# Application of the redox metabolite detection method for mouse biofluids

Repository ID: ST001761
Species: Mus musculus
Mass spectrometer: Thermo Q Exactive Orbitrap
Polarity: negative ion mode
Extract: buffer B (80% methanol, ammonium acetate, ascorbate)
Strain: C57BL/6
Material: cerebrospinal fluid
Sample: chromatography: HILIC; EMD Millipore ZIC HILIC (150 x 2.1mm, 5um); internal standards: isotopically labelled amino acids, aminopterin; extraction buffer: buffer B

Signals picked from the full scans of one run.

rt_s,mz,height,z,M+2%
380,148.986,3.2e5,1,-
381,91.023,8.3e5,1,-
381,115.077,3.7e5,-,-
383,189.041,2.4e5,-,-
389,94.981,2.8e6,-,-
389,89.025,1.4e6,-,-
389,185.010,4.1e5,1,-
391,135.971,1.1e6,-,-
391,129.020,4.7e5,-,-
391,175.025,2.6e5,-,-
392,94.981,2.9e6,-,-
392,91.022,8.3e5,-,-
392,76.970,2.8e5,-,-
394,143.108,6.1e5,-,-
395,75.009,1.4e6,-,-
395,394.965,3.9e5,1,10
395,121.029,3.1e5,-,-
400,255.233,1.1e6,-,-
400,227.202,3.7e5,-,-
401,75.009,1.4e6,1,-
401,163.061,1.4e6,1,-
401,135.971,1.1e6,-,-
402,394.965,6.6e5,1,8
403,243.062,4.9e5,-,-
403,191.020,3.8e5,1,-
406,94.981,2.9e6,-,-
410,394.966,2.7e6,1,8
412,220.179,2.4e5,-,-
413,89.025,8.3e5,-,-
413,76.970,2.7e5,-,-
416,172.958,3.1e5,-,-
419,199.171,3.4e5,-,-
421,394.965,3.3e6,1,7
421,94.981,2.8e6,-,-
421,91.022,8.8e5,-,-
421,187.025,8.4e5,-,-
421,105.019,8.3e5,-,-
421,185.009,5.3e5,-,-
421,257.982,2.8e5,1,-
424,89.024,8.9e5,-,-
424,122.086,3.2e5,-,-
427,94.981,2.9e6,-,-
427,265.148,2.8e5,-,-
427,283.265,2.6e5,-,-
428,394.966,9.1e6,1,8
428,135.971,1.3e6,1,-
428,257.982,1.0e6,1,13
428,306.986,7.0e5,1,-
428,153.997,6.3e5,-,-
428,325.185,5.1e5,-,-
428,100.986,2.4e5,-,-
430,106.023,3.8e5,-,-
434,105.019,1.5e7,-,-
436,94.981,3.0e6,-,-
437,394.966,5.0e6,1,8
437,306.986,3.8e5,-,-
437,219.032,6.0e6,-,-
437,218.036,1.5e6,1,-
437,257.982,3.3e5,-,-
440,208.993,3.9e5,-,-
440,115.077,3.6e5,-,-
443,394.966,4.3e6,1,7
443,91.022,9.1e5,1,-
443,143.108,6.2e5,-,-
443,220.035,3.9e5,-,-
443,257.982,3.5e5,-,-
443,306.986,3.4e5,-,-
443,253.002,3.3e5,1,-
443,76.970,2.8e5,-,-
446,135.030,5.0e5,-,-
448,165.041,2.8e5,-,-
449,89.025,7.2e5,-,-
449,190.094,4.9e5,-,-
449,330.047,3.5e5,-,-
449,180.067,3.0e5,1,-
451,394.966,7.4e6,1,8
451,135.971,1.3e6,-,-
451,257.981,6.8e5,1,13
451,306.986,6.2e5,-,-
451,153.997,5.9e5,-,-
451,100.986,2.4e5,-,-
452,78.919,3.3e5,-,-
454,80.917,3.6e5,-,-
454,88.004,3.2e5,-,-
454,121.030,3.1e5,-,-
457,115.076,3.5e5,-,-
458,394.965,2.9e6,1,9
458,78.919,4.5e5,-,-
461,135.030,4.1e6,-,-
461,173.009,3.3e6,-,-
461,167.021,5.8e5,-,-
463,88.004,4.3e5,-,-
463,96.970,2.8e5,-,-
464,135.971,8.9e5,-,-
464,145.014,6.7e5,-,-
464,142.999,4.5e5,-,-
464,92.928,2.8e5,-,-
464,129.019,2.5e5,-,-
464,154.999,2.4e5,-,-
466,394.966,6.0e6,1,7
466,187.025,7.3e5,1,-
466,306.986,4.7e5,1,8
466,153.997,4.3e5,-,-
466,136.033,4.3e5,-,-
466,257.982,2.4e5,-,-
467,173.009,7.2e6,1,1
467,94.981,2.6e6,-,-
467,135.026,1.4e6,-,-
467,261.025,4.7e5,1,-
467,202.036,3.6e5,1,-
467,226.997,3.2e5,1,41
469,167.021,1.4e6,1,-
469,201.052,5.6e5,1,-
469,163.025,4.3e5,-,-
470,239.004,4.6e5,-,-
472,89.025,8.1e5,-,-
472,98.967,5.2e5,-,-
473,135.030,1.2e8,-,-
473,394.967,3.3e6,1,8
473,249.043,5.0e5,1,-
473,306.986,3.5e5,-,-
473,160.842,2.7e5,-,-
475,75.009,1.1e6,-,-
481,75.009,1.8e6,-,-
481,271.067,1.8e6,-,-
481,281.057,1.5e6,1,-
481,117.019,8.5e5,-,-
481,279.069,4.8e5,-,-
481,194.986,3.7e5,-,-
482,98.967,8.8e5,-,-
482,391.001,2.8e5,-,-
484,135.030,2.5e8,1,1
484,293.049,3.2e6,-,-
484,313.024,2.1e6,-,-
484,96.970,2.0e6,-,-
484,451.069,4.5e5,-,-
484,279.041,3.4e5,-,-
484,197.808,3.0e5,-,-
485,75.009,1.9e6,-,-
485,89.024,1.4e6,-,-
487,279.053,7.3e7,1,-
487,278.057,1.7e7,-,-
487,192.989,1.1e6,-,-
487,294.053,3.6e5,1,-
488,137.035,2.4e6,1,-
488,187.025,7.4e5,-,-
488,185.009,4.0e5,-,-
488,351.008,3.1e5,-,-
490,135.033,5.3e6,-,-
490,105.019,4.8e5,-,-
490,129.020,4.4e5,-,-
490,311.170,3.8e5,1,-
491,115.077,3.7e5,-,-
491,121.030,3.0e5,-,-
494,145.015,9.8e5,1,-
499,91.022,8.4e5,-,-
500,94.981,2.9e6,-,-
500,76.970,2.6e5,-,-
502,181.072,3.8e5,1,-
503,394.966,2.7e6,1,8
503,187.025,4.2e5,-,-
505,275.041,2.3e5,-,-
511,94.981,2.7e6,-,-
514,89.024,9.9e5,-,-
514,113.024,4.2e5,-,-
514,155.994,3.3e5,1,-
514,101.024,2.6e5,-,-
517,308.099,9.5e5,1,2
519,115.077,3.6e5,-,-
520,143.108,6.1e5,-,-
520,173.009,4.3e5,-,-
522,195.051,6.2e5,1,-
522,118.051,5.6e5,-,-
523,123.062,2.4e5,-,-
525,135.030,1.2e7,1,-
525,215.033,6.9e6,-,-
525,279.053,3.2e6,1,2
525,217.030,2.5e6,1,-
525,323.080,1.9e6,1,3
525,135.971,1.3e6,-,-
525,278.057,8.1e5,-,-
525,322.083,4.8e5,-,-
525,187.025,4.5e5,-,-
525,185.009,3.5e5,-,-
526,165.041,9.2e5,-,-
526,105.019,2.5e5,-,-
529,154.062,1.3e6,1,-
529,163.074,1.3e6,-,-
529,179.056,7.9e5,-,-
529,115.076,3.4e5,-,-
531,279.053,9.0e5,1,-
531,216.036,4.6e5,-,-
531,278.057,2.8e5,-,-
532,89.024,1.4e6,1,-
532,161.046,2.8e5,1,-
532,129.019,2.7e5,-,-
532,265.148,2.4e5,1,-
534,367.106,3.3e6,1,3
534,113.024,8.4e5,1,-
534,366.110,8.3e5,-,-
